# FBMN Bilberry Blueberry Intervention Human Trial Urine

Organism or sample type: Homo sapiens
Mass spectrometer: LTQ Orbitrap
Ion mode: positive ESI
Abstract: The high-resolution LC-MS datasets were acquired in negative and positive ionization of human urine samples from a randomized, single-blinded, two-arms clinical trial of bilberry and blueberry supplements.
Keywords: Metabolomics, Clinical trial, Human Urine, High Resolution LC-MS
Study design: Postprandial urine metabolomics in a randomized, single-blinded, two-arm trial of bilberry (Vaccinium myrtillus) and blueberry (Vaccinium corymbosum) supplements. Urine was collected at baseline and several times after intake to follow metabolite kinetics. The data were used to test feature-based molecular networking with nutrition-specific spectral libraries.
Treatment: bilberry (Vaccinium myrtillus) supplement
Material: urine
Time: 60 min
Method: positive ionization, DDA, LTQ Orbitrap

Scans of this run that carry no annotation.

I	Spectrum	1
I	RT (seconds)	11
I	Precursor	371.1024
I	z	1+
93.883, 137
130.967, 128
195.799, 137
200.219, 143
270.144, 160
340.934, 257
340.971, 240
343.126, 137
352.836, 145
355.070, 999

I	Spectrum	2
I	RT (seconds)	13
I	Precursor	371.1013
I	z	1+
130.980, 100
131.043, 130
131.086, 92
195.840, 110
200.222, 118
262.708, 106
270.155, 115
340.947, 303
343.130, 130
355.070, 999

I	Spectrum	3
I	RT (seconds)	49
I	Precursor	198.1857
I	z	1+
54.892, 28
54.895, 26
54.900, 21
84.960, 543
114.955, 33
142.950, 27
154.950, 143
170.024, 47
170.945, 999
188.956, 229

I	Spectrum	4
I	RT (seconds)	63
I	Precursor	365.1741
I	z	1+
144.102, 114
185.081, 999
195.866, 66
200.219, 70
270.173, 96
278.143, 181
289.074, 67
340.919, 221
343.116, 94
352.878, 80

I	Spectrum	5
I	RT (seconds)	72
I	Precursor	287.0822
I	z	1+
93.868, 94
93.887, 110
94.883, 79
120.085, 74
131.139, 74
177.068, 999
195.856, 86
195.888, 83
200.218, 102
270.190, 109

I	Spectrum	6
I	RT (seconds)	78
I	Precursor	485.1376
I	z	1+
120.067, 62
131.087, 58
195.812, 75
200.216, 78
235.020, 94
270.148, 61
298.053, 999
340.894, 176
352.850, 61
467.010, 81

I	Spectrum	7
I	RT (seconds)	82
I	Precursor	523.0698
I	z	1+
182.081, 315
195.872, 37
200.216, 37
270.137, 45
283.685, 52
340.911, 102
352.829, 43
363.155, 77
443.112, 999
467.015, 43

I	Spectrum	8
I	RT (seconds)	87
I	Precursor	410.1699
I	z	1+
216.159, 48
234.170, 310
235.119, 104
253.129, 135
270.157, 59
277.094, 69
295.104, 999
340.910, 155
343.121, 46
392.157, 705

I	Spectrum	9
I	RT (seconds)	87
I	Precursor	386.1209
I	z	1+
120.081, 105
195.798, 104
195.862, 93
200.214, 117
210.113, 159
270.180, 128
283.685, 208
326.088, 999
340.899, 341
352.890, 120

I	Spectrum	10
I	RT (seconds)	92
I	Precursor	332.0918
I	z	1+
93.899, 102
120.067, 120
131.114, 112
156.048, 166
195.785, 97
195.871, 107
195.952, 107
200.214, 138
270.151, 149
314.081, 999

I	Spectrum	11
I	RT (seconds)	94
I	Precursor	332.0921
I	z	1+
93.887, 160
94.880, 145
120.083, 142
131.037, 140
190.920, 154
190.986, 740
191.045, 165
262.706, 147
270.187, 151
314.081, 999

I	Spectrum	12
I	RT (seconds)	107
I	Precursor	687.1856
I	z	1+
189.038, 432
200.215, 37
270.189, 52
340.894, 125
352.897, 43
355.088, 999
466.976, 50
521.137, 712
571.633, 70
672.442, 76

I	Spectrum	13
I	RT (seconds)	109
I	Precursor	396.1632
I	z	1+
120.078, 27
131.033, 24
151.061, 676
200.217, 31
270.175, 37
283.104, 999
340.863, 81
343.107, 25
352.881, 33
378.140, 116

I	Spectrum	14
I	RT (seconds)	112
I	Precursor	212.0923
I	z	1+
54.895, 241
54.900, 226
54.912, 289
54.915, 162
54.923, 225
54.935, 152
131.018, 161
136.076, 999
137.083, 268
194.080, 402

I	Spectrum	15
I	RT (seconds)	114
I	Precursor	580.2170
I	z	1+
200.216, 81
270.137, 54
283.685, 142
340.853, 203
343.110, 64
352.828, 66
409.201, 53
434.163, 999
467.011, 89
571.524, 110

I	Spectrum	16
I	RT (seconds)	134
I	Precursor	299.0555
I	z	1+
93.859, 95
93.887, 95
93.913, 95
131.000, 87
131.045, 86
136.079, 999
167.056, 458
195.799, 91
200.215, 110
262.709, 82

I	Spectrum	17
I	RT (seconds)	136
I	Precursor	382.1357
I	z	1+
120.076, 124
136.062, 999
195.826, 96
195.852, 107
200.214, 98
206.079, 110
270.171, 129
340.894, 301
343.117, 108
352.876, 113

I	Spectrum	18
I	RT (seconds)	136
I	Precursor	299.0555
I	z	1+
93.872, 96
93.876, 90
130.969, 105
130.978, 93
131.088, 108
136.079, 999
167.056, 162
195.805, 98
195.837, 116
200.215, 130

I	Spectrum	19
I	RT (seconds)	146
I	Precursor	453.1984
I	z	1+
130.961, 82
131.002, 55
131.028, 68
131.075, 58
195.822, 83
195.903, 70
200.218, 102
227.103, 999
340.874, 263
343.114, 105

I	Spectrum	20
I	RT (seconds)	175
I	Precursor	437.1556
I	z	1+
130.991, 110
131.035, 116
200.217, 135
261.124, 999
270.159, 110
283.685, 254
340.900, 303
340.946, 112
343.095, 135
352.861, 122

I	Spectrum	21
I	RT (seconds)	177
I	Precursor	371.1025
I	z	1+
94.864, 129
120.063, 135
130.983, 111
131.029, 125
200.216, 169
270.141, 170
340.883, 422
343.106, 134
352.838, 160
355.070, 999

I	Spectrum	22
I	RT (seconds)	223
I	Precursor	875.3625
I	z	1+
340.902, 362
343.121, 138
366.139, 426
422.213, 999
467.023, 208
571.532, 133
584.267, 847
657.234, 753
672.508, 229
853.831, 265

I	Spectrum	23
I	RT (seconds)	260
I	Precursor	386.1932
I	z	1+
130.972, 57
131.048, 52
195.805, 60
200.214, 57
210.160, 999
270.176, 56
340.857, 58
340.903, 172
343.117, 66
352.887, 66

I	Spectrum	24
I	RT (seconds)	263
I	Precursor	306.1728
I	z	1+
103.057, 999
130.980, 131
183.080, 154
195.811, 159
200.215, 154
226.108, 346
270.134, 180
283.685, 257
288.160, 228
289.039, 288

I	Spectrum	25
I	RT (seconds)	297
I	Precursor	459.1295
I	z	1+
120.081, 106
130.967, 124
195.805, 102
200.213, 122
270.180, 139
283.104, 258
327.087, 999
340.889, 360
343.106, 108
352.889, 134

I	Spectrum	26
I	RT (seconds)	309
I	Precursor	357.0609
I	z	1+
122.027, 246
131.028, 87
131.040, 72
164.038, 748
194.031, 178
195.877, 68
200.215, 77
228.018, 999
340.877, 264
343.092, 88

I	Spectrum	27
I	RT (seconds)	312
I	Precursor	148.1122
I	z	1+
54.900, 64
54.911, 89
54.915, 51
54.923, 64
54.935, 46
120.080, 54
130.050, 71
131.001, 61
131.030, 49
131.053, 999

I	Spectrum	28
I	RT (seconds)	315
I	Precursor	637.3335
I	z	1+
200.214, 82
270.146, 83
340.868, 235
379.272, 79
397.286, 287
443.290, 999
467.004, 116
571.547, 139
573.319, 94
591.327, 428

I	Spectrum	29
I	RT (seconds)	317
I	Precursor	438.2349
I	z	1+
120.066, 124
130.950, 123
131.005, 157
200.212, 134
270.149, 183
340.887, 470
343.101, 132
352.841, 159
394.245, 999
409.214, 137

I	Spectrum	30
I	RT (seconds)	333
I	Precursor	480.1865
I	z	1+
203.070, 999
221.081, 47
270.180, 45
304.118, 89
304.155, 959
340.877, 114
343.113, 37
352.889, 36
379.103, 303
467.015, 53
